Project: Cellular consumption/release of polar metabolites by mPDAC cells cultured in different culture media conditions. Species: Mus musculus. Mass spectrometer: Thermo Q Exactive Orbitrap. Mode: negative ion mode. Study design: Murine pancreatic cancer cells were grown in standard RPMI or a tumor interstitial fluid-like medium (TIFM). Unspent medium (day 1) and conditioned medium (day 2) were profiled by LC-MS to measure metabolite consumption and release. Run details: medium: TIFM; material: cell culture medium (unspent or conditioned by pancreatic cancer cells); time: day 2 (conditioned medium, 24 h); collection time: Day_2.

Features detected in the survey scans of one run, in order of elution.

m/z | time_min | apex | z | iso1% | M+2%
355.269 | 2.12 | 1.2e5 | - | - | -
523.375 | 2.12 | 1.1e5 | - | - | -
269.141 | 2.12 | 1.0e5 | - | - | -
123.990 | 2.12 | 7.2e4 | - | - | -
501.374 | 2.12 | 6.3e4 | - | - | -
112.053 | 2.14 | 1.0e5 | - | - | -
371.033 | 2.14 | 7.6e4 | - | - | -
389.239 | 2.14 | 7.1e4 | - | - | -
375.267 | 2.14 | 6.0e4 | - | - | -
248.584 | 2.16 | 1.9e5 | - | - | -
241.074 | 2.16 | 1.3e5 | - | - | -
124.008 | 2.16 | 1.2e5 | - | - | -
183.969 | 2.16 | 1.0e5 | - | - | -
544.352 | 2.16 | 8.4e4 | - | - | -
403.310 | 2.16 | 6.2e4 | - | - | -
385.319 | 2.16 | 4.5e4 | - | - | -
133.053 | 2.18 | 1.1e5 | - | - | -
582.346 | 2.18 | 8.6e4 | - | - | -
255.190 | 2.18 | 8.6e4 | - | - | -
334.905 | 2.18 | 7.9e4 | - | - | -
279.126 | 2.18 | 6.3e4 | - | - | -
85.030 | 2.18 | 5.6e4 | - | - | -
518.345 | 2.18 | 5.4e4 | - | - | -
791.560 | 2.18 | 5.2e4 | - | - | -
101.025 | 2.18 | 4.4e4 | - | - | -
261.040 | 2.18 | 4.3e4 | - | - | -
451.258 | 2.20 | 1.8e5 | - | - | -
556.331 | 2.20 | 1.5e5 | - | - | -
159.417 | 2.20 | 6.2e4 | - | - | -
201.024 | 2.20 | 6.1e4 | - | - | -
188.405 | 2.20 | 5.3e4 | - | - | -
253.147 | 2.20 | 3.9e4 | - | - | -
220.064 | 2.22 | 2.1e5 | - | - | -
165.042 | 2.22 | 1.3e5 | - | - | -
187.136 | 2.22 | 5.5e4 | - | - | -
129.020 | 2.22 | 4.8e4 | - | - | -
763.530 | 2.22 | 4.3e4 | - | - | -
421.304 | 2.22 | 4.2e4 | - | - | -
351.221 | 2.22 | 3.7e4 | - | - | -
74.199 | 2.22 | 2.6e4 | - | - | -
216.058 | 2.24 | 1.9e5 | - | - | -
249.034 | 2.24 | 1.5e5 | - | - | -
511.225 | 2.24 | 1.2e5 | - | - | -
219.068 | 2.24 | 7.7e4 | - | - | -
255.277 | 2.24 | 5.8e4 | - | - | -
606.417 | 2.24 | 4.6e4 | - | - | -
221.156 | 2.24 | 4.6e4 | - | - | -
255.269 | 2.24 | 4.6e4 | - | - | -
86.021 | 2.24 | 3.0e4 | - | - | -
82.637 | 2.24 | 2.9e4 | - | - | -
171.140 | 2.26 | 2.6e5 | - | - | -
499.296 | 2.26 | 9.2e4 | - | - | -
604.402 | 2.26 | 5.1e4 | - | - | -
506.352 | 2.26 | 2.8e4 | - | - | -
74.212 | 2.26 | 2.2e4 | - | - | -
403.023 | 2.28 | 6.9e4 | - | - | -
177.061 | 2.28 | 6.3e4 | - | - | -
88.005 | 2.28 | 4.9e4 | - | - | -
890.743 | 2.28 | 4.8e4 | - | - | -
340.991 | 2.28 | 4.6e4 | - | - | -
159.535 | 2.28 | 4.2e4 | - | - | -
80.966 | 2.28 | 4.0e4 | - | - | -
115.922 | 2.28 | 3.8e4 | - | - | -
199.009 | 2.28 | 3.4e4 | - | - | -
74.227 | 2.28 | 2.0e4 | - | - | -
96.010 | 2.30 | 1.1e5 | - | - | -
115.004 | 2.30 | 4.4e4 | - | - | -
113.000 | 2.30 | 4.4e4 | - | - | -
512.226 | 2.30 | 3.5e4 | - | - | -
184.063 | 2.30 | 3.1e4 | - | - | -
255.209 | 2.30 | 3.1e4 | - | - | -
155.109 | 2.30 | 2.8e4 | - | - | -
255.274 | 2.32 | 8.3e4 | - | - | -
904.696 | 2.32 | 3.9e4 | - | - | -
342.289 | 2.32 | 2.9e4 | - | - | -
282.101 | 2.32 | 2.7e4 | - | - | -
134.896 | 2.32 | 2.7e4 | - | - | -
148.954 | 2.34 | 2.0e5 | - | - | -
539.256 | 2.34 | 6.9e4 | 1 | 44 | -
199.002 | 2.34 | 3.6e4 | - | - | -
401.311 | 2.34 | 3.5e4 | - | - | -
156.068 | 2.36 | 6.1e4 | - | - | -
242.178 | 2.36 | 5.7e4 | - | - | -
184.969 | 2.36 | 2.4e4 | - | - | -
105.001 | 2.38 | 7.1e4 | - | - | -
85.005 | 2.38 | 3.0e4 | - | - | -
159.068 | 2.38 | 2.4e4 | - | - | -
132.031 | 2.38 | 2.3e4 | - | - | -
116.026 | 2.38 | 2.0e4 | - | - | -
448.310 | 2.40 | 1.2e5 | - | - | -
142.918 | 2.40 | 3.4e4 | - | - | -
159.531 | 2.40 | 2.7e4 | - | - | -
159.086 | 2.42 | 1.3e5 | - | - | -
423.933 | 2.42 | 6.2e4 | - | - | -
117.057 | 2.42 | 2.1e4 | - | - | -
129.093 | 2.44 | 1.3e5 | - | - | -
164.979 | 2.44 | 4.6e4 | - | - | -
211.099 | 2.44 | 3.4e4 | - | - | -
159.104 | 2.46 | 4.1e4 | - | - | -
449.314 | 2.46 | 3.0e4 | - | - | -
